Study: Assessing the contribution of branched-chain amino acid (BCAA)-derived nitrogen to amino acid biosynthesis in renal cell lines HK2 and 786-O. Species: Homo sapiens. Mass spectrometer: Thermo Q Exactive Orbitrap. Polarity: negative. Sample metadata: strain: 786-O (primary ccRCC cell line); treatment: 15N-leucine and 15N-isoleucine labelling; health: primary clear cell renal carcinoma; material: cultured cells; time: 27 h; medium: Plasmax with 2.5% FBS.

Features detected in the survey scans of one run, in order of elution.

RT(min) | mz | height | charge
13.08 | 216.262 | 3.5e5 | -
13.08 | 371.538 | 2.2e5 | 2
13.08 | 588.074 | 1.5e5 | -
13.08 | 202.942 | 1.4e5 | -
13.10 | 129.092 | 6.1e5 | 1
13.10 | 194.917 | 3.9e5 | -
13.10 | 76.970 | 1.8e5 | -
13.10 | 456.807 | 1.1e5 | -
13.10 | 185.154 | 1.1e5 | -
13.10 | 120.938 | 1.1e5 | -
13.10 | 434.834 | 9.7e4 | -
13.13 | 97.959 | 8.2e5 | -
13.13 | 123.902 | 7.2e5 | -
13.13 | 433.031 | 6.5e5 | 2
13.13 | 336.858 | 3.1e5 | -
13.13 | 80.965 | 2.2e5 | -
13.13 | 158.934 | 2.0e5 | -
13.13 | 270.976 | 1.7e5 | -
13.13 | 96.934 | 1.5e5 | -
13.13 | 254.894 | 1.4e5 | -
13.13 | 180.942 | 1.3e5 | -
13.13 | 232.883 | 1.3e5 | -
13.13 | 96.987 | 1.0e5 | -
13.13 | 96.985 | 1.0e5 | -
13.13 | 314.886 | 8.7e4 | -
13.15 | 195.926 | 9.1e5 | -
13.15 | 176.916 | 7.7e5 | -
13.15 | 121.029 | 6.6e5 | -
13.15 | 259.839 | 6.5e5 | -
13.15 | 216.012 | 6.2e5 | -
13.15 | 152.917 | 4.9e5 | -
13.15 | 216.918 | 4.5e5 | -
13.15 | 276.842 | 3.2e5 | 1
13.15 | 125.900 | 3.2e5 | -
13.15 | 336.868 | 1.6e5 | -
13.15 | 179.882 | 1.5e5 | -
13.15 | 314.877 | 1.4e5 | -
13.15 | 207.102 | 1.2e5 | -
13.15 | 238.891 | 1.1e5 | -
13.15 | 136.940 | 1.1e5 | -
13.15 | 198.927 | 9.3e4 | -
13.15 | 75.009 | 8.7e4 | -
13.15 | 232.874 | 8.7e4 | -
13.17 | 93.019 | 1.5e5 | -
13.17 | 218.905 | 1.3e5 | -
13.17 | 136.952 | 1.3e5 | -
13.17 | 272.934 | 1.1e5 | -
13.17 | 260.839 | 8.7e4 | -
13.19 | 611.144 | 4.8e5 | -
13.19 | 612.142 | 3.5e5 | 1
13.19 | 173.001 | 1.8e5 | -
13.21 | 105.936 | 7.8e5 | -
13.21 | 305.068 | 2.8e5 | -
13.21 | 305.567 | 2.3e5 | 2
13.21 | 173.003 | 1.7e5 | -
13.21 | 221.150 | 1.2e5 | -
13.21 | 238.900 | 1.0e5 | -
13.23 | 254.903 | 9.5e5 | -
13.23 | 272.914 | 4.9e5 | -
13.23 | 93.001 | 2.8e5 | -
13.23 | 146.024 | 2.5e5 | -
13.23 | 197.885 | 1.9e5 | -
13.23 | 236.893 | 1.6e5 | -
13.23 | 332.881 | 1.5e5 | -
13.23 | 94.993 | 1.4e5 | -
13.23 | 175.936 | 9.7e4 | -
13.23 | 507.989 | 9.7e4 | -
13.25 | 129.092 | 5.8e5 | -
13.25 | 168.981 | 4.0e5 | -
13.25 | 282.952 | 3.7e5 | -
13.25 | 350.891 | 2.0e5 | -
13.25 | 76.970 | 1.8e5 | -
13.25 | 176.926 | 1.3e5 | -
13.27 | 184.976 | 4.8e5 | -
13.27 | 166.975 | 4.5e5 | -
13.27 | 252.914 | 4.3e5 | -
13.27 | 270.925 | 3.7e5 | -
13.27 | 278.051 | 2.0e5 | -
13.27 | 266.900 | 1.5e5 | -
13.27 | 330.892 | 1.4e5 | -
13.27 | 141.092 | 1.3e5 | -
13.27 | 354.838 | 1.1e5 | -
13.27 | 219.166 | 8.9e4 | -
13.27 | 198.954 | 8.6e4 | -
13.29 | 274.872 | 8.0e5 | -
13.29 | 506.985 | 5.6e5 | -
13.29 | 178.884 | 4.3e5 | -
13.29 | 197.894 | 4.0e5 | 1
13.29 | 254.913 | 3.9e5 | -
13.29 | 348.902 | 3.4e5 | 1
13.29 | 352.849 | 1.6e5 | -
13.29 | 275.872 | 1.3e5 | -
13.29 | 238.998 | 9.3e4 | -
13.31 | 271.046 | 4.2e5 | 1
13.31 | 170.997 | 2.9e5 | -
13.31 | 184.985 | 2.1e5 | -
13.31 | 187.024 | 2.0e5 | -
13.31 | 166.965 | 1.5e5 | -
13.31 | 215.964 | 1.3e5 | -
13.31 | 198.893 | 1.0e5 | -
